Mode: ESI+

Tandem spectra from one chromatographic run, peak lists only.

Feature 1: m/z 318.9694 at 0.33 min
moz = [62.9820, 80.9480, 82.9450, 87.9770, 118.0864, 135.0029, 138.9066, 149.0186, 154.9692, 164.9198, 191.0405, 194.0223, 194.9623, 198.0877, 203.0150, 203.0525, 204.0565, 212.9723, 238.9516, 258.9798, 261.0938, 280.9616]
intensity = [65, 930, 105, 60, 41, 243, 223, 53, 440, 76, 80, 240, 66, 41, 169, 999, 38, 384, 117, 79, 60, 166]

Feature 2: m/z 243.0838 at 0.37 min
moz = [56.9651, 62.9822, 112.0508, 115.9641, 126.0665, 133.9749, 134.9964, 149.9613, 163.9771, 176.0658, 179.0227, 184.9798, 185.9836, 191.9716, 203.0071, 203.0524, 210.0874, 212.1033, 219.9665, 224.1032, 225.0732, 243.0839]
intensity = [18, 13, 11, 100, 31, 50, 12, 21, 13, 300, 27, 438, 21, 12, 39, 59, 29, 13, 38, 55, 21, 999]

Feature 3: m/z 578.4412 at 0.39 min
moz = [63.9107, 96.9218, 132.9873, 149.0185, 164.9207, 176.0657, 191.0288, 192.0387, 200.9819]
intensity = [61, 61, 80, 159, 347, 999, 170, 116, 81]

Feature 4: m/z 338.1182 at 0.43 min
moz = [62.9821, 143.0314, 149.0186, 160.0762, 174.0867, 176.0660, 218.0766, 219.0800, 281.0609, 338.1181]
intensity = [85, 27, 62, 53, 100, 154, 999, 40, 45, 55]

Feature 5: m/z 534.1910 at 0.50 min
moz = [56.9652, 120.0806, 178.0536, 196.0643, 204.0330, 210.0504, 222.0438, 240.0540, 351.0999, 369.0795, 369.1125, 370.1145, 387.1218]
intensity = [26, 25, 158, 73, 37, 120, 697, 429, 33, 52, 999, 102, 69]

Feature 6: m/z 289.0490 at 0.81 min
moz = [56.9652, 84.9598, 90.9767, 174.0229, 192.0330, 206.0495, 215.0492, 217.0648, 227.2009, 233.0597, 235.0757, 237.9078, 243.0437, 248.9000, 261.0544, 262.0586, 279.0646, 289.0494]
intensity = [64, 45, 40, 39, 115, 35, 78, 191, 32, 37, 118, 27, 56, 25, 999, 49, 400, 38]

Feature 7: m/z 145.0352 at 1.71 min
moz = [56.9652, 71.0494, 81.0337, 83.0128, 84.9598, 85.0285, 85.9631, 97.0076, 99.0440, 102.9702, 120.9808, 121.9661, 122.0192, 127.0388, 138.9916]
intensity = [40, 48, 26, 21, 999, 38, 23, 60, 184, 294, 164, 100, 783, 48, 22]

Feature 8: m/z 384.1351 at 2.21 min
moz = [191.0490, 192.0566, 212.1047, 281.0705, 297.0662, 298.0691, 310.0971, 324.1133, 325.1206, 340.1450, 384.1361]
intensity = [197, 374, 126, 87, 999, 111, 94, 23, 37, 21, 93]

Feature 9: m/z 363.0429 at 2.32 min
moz = [84.9598, 180.0442, 198.0552, 208.0389, 226.0498, 232.9274, 271.0854, 317.0358, 335.0478, 353.0592, 354.0626, 363.0433]
intensity = [57, 81, 51, 272, 151, 21, 40, 104, 292, 999, 74, 573]

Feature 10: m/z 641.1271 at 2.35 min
moz = [76.9429, 184.2100, 208.0392, 317.0345, 335.0497, 336.6790, 353.0595, 363.0432, 371.0692, 372.0750, 381.0538, 514.8636, 578.6099, 595.1214, 613.1344, 615.0800]
intensity = [40, 44, 53, 67, 227, 48, 924, 525, 999, 77, 79, 48, 53, 96, 207, 49]

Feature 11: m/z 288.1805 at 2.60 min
moz = [62.9686, 84.9604, 84.9828, 90.9769, 128.0712, 174.0757, 220.9350, 227.2012, 237.9081, 265.9034]
intensity = [55, 105, 59, 999, 416, 458, 264, 110, 462, 105]

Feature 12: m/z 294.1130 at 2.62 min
moz = [55.0182, 56.9655, 57.0709, 117.1562, 158.9299, 171.0618, 186.0805, 204.0909, 211.0274, 222.1024, 229.0387, 230.0706, 248.0806]
intensity = [23, 33, 27, 25, 31, 26, 103, 420, 56, 120, 56, 376, 999]

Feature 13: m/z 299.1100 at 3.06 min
moz = [50.0375, 54.9825, 67.0546, 89.0596, 91.0539, 109.1012, 159.0817, 204.9330, 222.9432, 231.0897, 294.9649, 299.1097]
intensity = [38, 36, 43, 59, 54, 44, 56, 110, 65, 62, 86, 999]

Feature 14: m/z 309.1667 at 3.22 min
moz = [59.0497, 59.9216, 137.0609, 177.0914, 193.1248, 227.0600, 245.0692, 262.0975, 263.0800, 286.9290, 309.1664]
intensity = [47, 28, 31, 52, 32, 39, 219, 60, 213, 78, 999]

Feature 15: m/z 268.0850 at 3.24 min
moz = [56.9302, 57.0705, 81.0701, 95.0855, 100.8539, 105.0341, 123.1171, 204.9331, 207.1018, 209.1171, 218.1052, 227.0592, 245.0696, 246.0734, 257.7090, 262.0948, 263.0795]
intensity = [25, 26, 46, 56, 30, 27, 34, 37, 48, 37, 35, 365, 999, 44, 28, 54, 434]

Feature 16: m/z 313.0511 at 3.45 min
moz = [54.9368, 81.0703, 84.9598, 124.0871, 125.8610, 142.0053, 171.1613, 174.9006, 189.9722, 192.9105, 204.0439, 210.9214, 211.0979, 220.9063, 229.9799, 230.8889, 236.8868, 238.9166, 248.9005, 266.9104, 313.0509]
intensity = [30, 38, 165, 361, 38, 154, 36, 64, 238, 215, 999, 54, 39, 183, 38, 39, 37, 64, 494, 373, 691]

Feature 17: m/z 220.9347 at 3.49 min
moz = [56.9651, 90.9767, 119.0489, 157.0174, 174.9853, 175.0278, 193.0385, 198.0011, 198.0430]
intensity = [150, 999, 20, 118, 121, 924, 435, 40, 27]

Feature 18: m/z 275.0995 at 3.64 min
moz = [84.9598, 99.9872, 107.1079, 117.9974, 139.0478, 184.9871, 204.9337, 210.9508, 211.0281, 222.9441, 228.9621, 232.9283, 243.0982, 243.1239, 250.9388, 275.0996]
intensity = [148, 35, 27, 46, 173, 28, 46, 361, 29, 29, 186, 178, 111, 33, 59, 999]

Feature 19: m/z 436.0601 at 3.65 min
moz = [108.0281, 149.0238, 149.0602, 155.0706, 167.0332, 167.8211, 262.1032, 283.1644, 349.0297, 367.0391, 385.0490, 395.0341]
intensity = [30, 35, 36, 43, 37, 36, 36, 34, 49, 716, 999, 144]

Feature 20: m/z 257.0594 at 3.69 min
moz = [56.9652, 119.0491, 140.0681, 193.0168, 211.0277, 212.0311, 229.0383, 230.0425, 234.0439, 235.0082, 252.0539]
intensity = [63, 46, 120, 76, 999, 39, 497, 21, 67, 26, 20]

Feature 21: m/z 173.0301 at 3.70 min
moz = [72.0809, 86.0964, 99.0032, 107.9502, 122.0192, 125.9613, 130.0393, 130.9662, 131.9294, 132.0036, 148.9771, 149.9403, 150.0142]
intensity = [42, 24, 86, 22, 528, 31, 69, 51, 20, 144, 111, 65, 999]

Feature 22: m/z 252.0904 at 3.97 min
moz = [56.9652, 80.9479, 201.0791, 203.0957, 211.0640, 217.0519, 219.0899, 221.1065, 228.9624, 229.0746, 247.0852, 248.0875]
intensity = [69, 25, 22, 294, 29, 20, 21, 136, 21, 407, 999, 25]

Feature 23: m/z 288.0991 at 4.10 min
moz = [56.9654, 84.9595, 85.0285, 90.9767, 99.0034, 119.0855, 135.8726, 136.8926, 158.9633, 159.0794, 219.0333, 220.9148, 220.9349, 237.0447, 237.9081, 242.9075, 265.9028, 266.0778]
intensity = [23, 23, 30, 999, 40, 43, 20, 20, 25, 23, 196, 28, 281, 33, 28, 29, 27, 84]

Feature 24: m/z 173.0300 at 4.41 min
moz = [72.0810, 86.0965, 99.0032, 122.0192, 125.9612, 130.0395, 130.9664, 132.0036, 148.9769, 149.9403, 150.0142, 173.0300]
intensity = [31, 24, 84, 582, 28, 63, 47, 178, 89, 49, 999, 21]

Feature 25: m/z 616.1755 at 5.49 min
moz = [59.0496, 115.0752, 117.0913, 232.0925, 258.0038, 275.9998, 457.7360, 486.1461, 498.1501, 499.1490, 557.1639, 558.1688, 616.1770]
intensity = [54, 11, 13, 10, 10, 12, 11, 11, 102, 14, 476, 105, 999]

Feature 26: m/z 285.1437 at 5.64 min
moz = [62.9821, 67.0546, 88.9974, 104.9925, 119.0491, 132.9873, 285.1434]
intensity = [999, 20, 50, 129, 134, 60, 942]

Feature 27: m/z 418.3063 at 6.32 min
moz = [90.0550, 114.0662, 132.0767, 418.3064]
intensity = [240, 33, 999, 222]

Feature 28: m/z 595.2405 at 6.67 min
moz = [60.0812, 86.0966, 105.9424, 150.0318, 166.9628, 184.0733, 184.9735, 185.0765, 361.2024, 387.1819, 429.1938, 430.1952, 453.7724]
intensity = [27, 115, 26, 25, 629, 999, 161, 54, 36, 195, 356, 28, 28]

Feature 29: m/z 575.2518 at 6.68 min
moz = [84.9598, 139.1703, 367.1941, 381.2109, 393.2079, 409.2057, 410.2082, 427.8609, 441.3846, 464.3017]
intensity = [56, 52, 559, 742, 178, 999, 71, 54, 54, 64]

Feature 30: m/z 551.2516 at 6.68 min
moz = [84.9598, 90.9765, 102.8588, 184.0720, 343.1949, 357.2108, 369.2100, 370.2115, 370.4242, 375.2211, 385.2054, 386.2099, 415.2154]
intensity = [153, 52, 20, 23, 418, 287, 127, 26, 29, 27, 999, 90, 52]

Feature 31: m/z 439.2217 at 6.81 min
moz = [176.9923, 439.2218]
intensity = [269, 999]

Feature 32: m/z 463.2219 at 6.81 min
moz = [59.0495, 67.0103, 79.9078, 104.9925, 124.9380, 155.0104, 176.9925, 463.2214]
intensity = [86, 17, 18, 34, 20, 22, 218, 999]

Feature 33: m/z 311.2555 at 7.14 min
moz = [80.9482, 90.9768, 107.9669, 133.9261, 311.2549]
intensity = [78, 395, 165, 68, 999]

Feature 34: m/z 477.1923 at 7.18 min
moz = [90.9770, 96.1335, 134.9325, 154.9417, 172.9526, 228.9785, 238.2825, 246.9885, 437.2034, 449.1962]
intensity = [75, 58, 54, 131, 285, 97, 57, 62, 999, 646]

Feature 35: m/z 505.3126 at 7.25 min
moz = [57.9520, 58.8955, 66.9273, 90.9767, 105.0699, 116.0344, 184.0736, 184.0963, 202.1075, 203.1111, 402.7247, 437.2039, 438.2080, 482.3655, 505.3137]
intensity = [13, 12, 14, 24, 213, 22, 17, 29, 183, 28, 17, 528, 82, 16, 999]

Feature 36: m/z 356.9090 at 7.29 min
moz = [90.9767, 184.0729, 220.9349, 288.9220, 338.3434]
intensity = [999, 28, 584, 202, 22]

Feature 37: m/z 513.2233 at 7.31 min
moz = [57.0112, 71.0858, 78.0097, 90.9766, 172.9523, 341.3066, 449.1959, 457.1515, 513.2231]
intensity = [41, 61, 38, 225, 92, 196, 115, 999, 402]

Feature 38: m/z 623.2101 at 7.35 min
moz = [86.0963, 90.9767, 106.9626, 124.9998, 184.0732, 199.1263, 247.1728, 350.8898, 367.1952, 425.2661, 435.1828, 509.2214]
intensity = [90, 148, 57, 57, 999, 60, 64, 74, 226, 136, 222, 81]

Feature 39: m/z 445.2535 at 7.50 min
moz = [90.9766, 97.9241, 106.1220, 183.0606, 286.2047, 305.2181, 336.7503, 377.2664, 378.2704, 425.3140]
intensity = [411, 38, 36, 44, 41, 48, 43, 999, 183, 51]

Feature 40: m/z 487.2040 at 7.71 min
moz = [86.0971, 90.9766, 116.9921, 269.2004, 273.8723, 347.1966, 347.2371, 348.1979, 419.2172, 420.2200, 427.2961]
intensity = [31, 193, 31, 24, 27, 628, 25, 31, 999, 179, 59]

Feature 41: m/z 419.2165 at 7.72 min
moz = [116.9922, 155.0103, 347.1963, 348.1996, 419.2171]
intensity = [42, 24, 989, 101, 999]

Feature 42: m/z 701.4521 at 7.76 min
moz = [86.0966, 124.9998, 146.9821, 184.0734, 373.2112, 374.2143, 517.3854]
intensity = [150, 54, 23, 999, 632, 74, 22]

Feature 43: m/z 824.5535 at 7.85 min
moz = [57.0704, 62.9988, 71.0858, 81.0700, 86.0965, 90.9769, 125.0000, 146.9818, 162.9561, 184.0735, 185.0772, 224.8761, 249.8522, 349.2116, 573.4890, 756.5506]
intensity = [24, 23, 28, 40, 463, 32, 30, 451, 251, 999, 41, 27, 30, 168, 33, 37]

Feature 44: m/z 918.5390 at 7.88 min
moz = [55.0548, 56.9956, 57.0704, 71.0857, 86.0966, 146.9819, 208.9680, 577.5242, 593.7992, 599.4977, 630.7834, 915.8201]
intensity = [34, 28, 38, 44, 317, 999, 36, 42, 42, 168, 43, 40]

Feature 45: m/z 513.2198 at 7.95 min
moz = [373.2118, 374.2152, 445.2329, 446.2365]
intensity = [803, 88, 999, 145]

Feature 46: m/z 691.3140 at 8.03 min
moz = [85.9499, 86.0966, 94.0452, 181.0254, 184.0735, 185.0763, 250.9765, 354.1135, 592.1823, 691.3140]
intensity = [25, 28, 24, 44, 740, 128, 27, 29, 31, 999]

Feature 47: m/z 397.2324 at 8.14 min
moz = [116.9922, 184.0736, 325.2112, 326.2146, 397.2329]
intensity = [29, 29, 721, 64, 999]

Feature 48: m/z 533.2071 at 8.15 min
moz = [325.2115, 326.2137, 397.2328, 398.2360]
intensity = [321, 36, 999, 108]

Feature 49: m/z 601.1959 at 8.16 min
moz = [95.0913, 325.2116, 397.2330, 398.2361, 409.9355, 420.0033, 465.2296, 517.0073]
intensity = [22, 294, 999, 122, 25, 22, 23, 22]

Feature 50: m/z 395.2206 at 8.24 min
moz = [116.9724, 116.9845, 131.0002, 145.0160, 157.0158, 158.9952, 170.9953, 173.0108, 174.9902, 177.0056, 181.0522, 185.0110, 187.0268, 189.0058, 191.0215, 195.0680, 199.0264, 203.0224, 313.1658, 331.1777, 349.1890, 367.1982]
intensity = [239, 190, 137, 213, 170, 258, 144, 537, 553, 444, 179, 144, 216, 751, 166, 134, 120, 234, 377, 999, 645, 159]

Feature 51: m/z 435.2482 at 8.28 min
moz = [90.0971, 94.0670, 131.0085, 174.9900, 184.0738, 184.8895, 187.0252, 189.0056, 313.1669, 331.1772, 349.2133, 350.2146, 367.1980, 435.2489]
intensity = [30, 27, 35, 41, 51, 47, 27, 126, 49, 168, 999, 117, 38, 891]

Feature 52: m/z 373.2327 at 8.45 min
moz = [90.9768, 116.9921, 301.2108, 302.2144, 373.2328]
intensity = [59, 37, 539, 42, 999]

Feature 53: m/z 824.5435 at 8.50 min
moz = [86.0966, 125.0003, 146.9819, 162.9555, 184.0734, 185.0767, 816.4894]
intensity = [365, 30, 272, 92, 999, 30, 24]

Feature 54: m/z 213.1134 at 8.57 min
moz = [88.0756, 145.0426, 149.9403, 206.7750, 213.1135]
intensity = [189, 40, 54, 28, 999]

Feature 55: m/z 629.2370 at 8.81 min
moz = [91.0576, 103.0892, 113.0981, 167.0560, 194.2062, 223.0645, 225.0433, 226.0442, 285.0095, 299.0605, 331.1029, 332.1065, 343.1031, 355.0731, 356.0694, 551.6218]
intensity = [235, 32, 26, 35, 31, 64, 54, 37, 178, 60, 999, 47, 235, 47, 37, 35]

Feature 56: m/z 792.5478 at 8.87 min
moz = [57.0704, 60.0812, 67.0545, 71.0858, 79.0544, 81.0701, 86.0965, 91.0543, 93.0700, 95.0855, 109.1013, 125.0002, 146.9818, 184.0735, 185.0770, 650.5229, 651.5287]
intensity = [40, 25, 34, 29, 28, 26, 184, 29, 27, 42, 22, 42, 116, 999, 41, 23, 38]

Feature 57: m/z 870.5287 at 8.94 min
moz = [86.0966, 112.9737, 146.9818, 184.0732, 193.9000, 198.8578, 260.0291, 339.2779, 350.7105, 351.9777, 619.4700, 742.5438]
intensity = [624, 54, 999, 192, 51, 50, 56, 56, 56, 54, 124, 57]
